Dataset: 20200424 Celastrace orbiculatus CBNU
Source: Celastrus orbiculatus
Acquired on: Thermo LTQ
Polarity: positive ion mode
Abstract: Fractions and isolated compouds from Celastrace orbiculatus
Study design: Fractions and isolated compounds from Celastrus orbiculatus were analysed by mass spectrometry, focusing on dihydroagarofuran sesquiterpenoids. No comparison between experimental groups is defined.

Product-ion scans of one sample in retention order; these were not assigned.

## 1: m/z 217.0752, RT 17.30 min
	108.9338:0.03
	119.0658:0.02
	120.9170:0.02
	122.9973:0.02
	130.9946:0.11
	133.0303:0.05
	142.9878:0.04
	145.0017:0.06
	147.0277:0.10
	148.9573:0.02
	156.9291:0.11
	159.0670:0.19
	161.0635:0.16
	171.0440:0.05
	172.9984:0.28
	175.0346:1.00
	189.1692:0.26
	199.1248:0.68

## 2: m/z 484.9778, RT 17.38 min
	157.0091:0.05
	159.0740:0.09
	165.0743:0.08
	176.9120:0.07
	191.1394:0.02
	199.1270:0.06
	202.9534:0.02
	206.0043:0.02
	209.0837:0.04
	215.1257:0.04
	217.1884:0.15
	235.0280:0.05
	253.1474:0.03
	259.1501:0.16
	271.2063:0.05
	277.1669:0.10
	291.3463:0.35
	337.0680:0.05
	359.3063:1.00
	407.2149:0.06
	425.2659:0.22
	467.2776:0.11

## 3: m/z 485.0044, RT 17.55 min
	159.0955:0.10
	161.1196:0.02
	165.0480:0.05
	174.9952:0.03
	177.0219:0.05
	199.1153:0.07
	201.1051:0.04
	202.9950:0.02
	206.1211:0.05
	209.0399:0.03
	217.1170:0.14
	259.0409:0.24
	276.9824:0.07
	291.2281:0.23
	315.3119:0.05
	335.3544:0.02
	336.7609:0.07
	347.1412:0.03
	359.2720:1.00
	392.7188:0.04
	407.4398:0.05
	425.2536:0.04
	443.9670:0.02
	466.9170:0.04
	467.5504:0.05

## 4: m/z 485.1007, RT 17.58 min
	140.9716:0.03
	141.9973:0.03
	142.9442:0.03
	147.1169:0.04
	156.9502:0.51
	159.0422:0.80
	161.0345:0.16
	165.1146:0.07
	175.0650:0.04
	177.0777:0.07
	189.0539:0.09
	199.1153:0.65
	202.9225:0.16
	209.1339:0.03
	217.1566:0.99
	235.2211:0.03
	259.1262:0.96
	271.2285:0.04
	277.0863:0.71
	291.2010:0.25
	315.2733:0.03
	319.1031:0.10
	336.9578:0.52
	359.2830:1.00
	392.8931:0.04
	466.7873:0.10
	467.4201:0.05

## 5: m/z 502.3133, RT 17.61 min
	157.0428:0.07
	158.9902:0.22
	199.1185:0.17
	203.0462:0.02
	217.0839:0.27
	259.1265:0.38
	277.1140:0.41
	319.0399:0.04
	337.1647:1.00
	467.0770:0.06
	484.2187:0.24
	485.0501:0.95

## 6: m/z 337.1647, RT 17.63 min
	157.0542:0.11
	159.0569:0.54
	199.1707:0.30
	203.0285:0.03
	217.1652:0.65
	235.2216:0.10
	259.1839:0.65
	277.0643:1.00
	295.2017:0.31

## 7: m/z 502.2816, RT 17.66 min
	156.9471:0.06
	158.9816:0.19
	199.1431:0.13
	217.1717:0.19
	259.1117:0.26
	277.0170:0.35
	319.1050:0.03
	336.9757:0.86
	467.0053:0.04
	484.0241:0.09
	484.9174:1.00

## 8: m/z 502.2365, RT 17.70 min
	157.0439:0.05
	159.0482:0.19
	199.1408:0.13
	203.0475:0.02
	217.0468:0.23
	259.0798:0.28
	276.9704:0.33
	319.0622:0.03
	336.9427:0.82
	467.2830:0.03
	484.0231:0.12
	484.9442:1.00

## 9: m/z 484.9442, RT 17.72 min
	159.0627:0.05
	165.0601:0.23
	177.0995:0.11
	198.9163:0.04
	209.1470:0.11
	247.2809:0.03
	253.1702:0.03
	259.0362:0.03
	271.0691:0.04
	277.2759:0.08
	315.2466:0.03
	335.2185:0.06
	359.3213:1.00

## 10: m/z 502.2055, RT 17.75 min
	157.0529:0.04
	158.9701:0.16
	199.0593:0.13
	203.0573:0.02
	217.1546:0.20
	259.1415:0.27
	277.0806:0.33
	319.1376:0.03
	336.9665:0.78
	466.9586:0.05
	483.8670:0.07
	484.9510:1.00

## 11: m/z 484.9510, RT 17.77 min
	157.1614:0.05
	165.0653:0.08
	173.0799:0.03
	177.0201:0.03
	191.0720:0.02
	199.1474:0.06
	209.1539:0.05
	217.2369:0.02
	221.0051:0.04
	253.0941:0.03
	259.0761:0.06
	271.1657:0.06
	291.2792:0.29
	335.3062:0.12
	359.3229:1.00
	397.2633:0.03
	466.9560:0.03

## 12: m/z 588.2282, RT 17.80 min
	363.2720:0.28
	423.0649:0.26
	493.2474:0.05
	511.1555:0.11
	553.1060:0.48
	570.3777:0.14
	571.0421:1.00
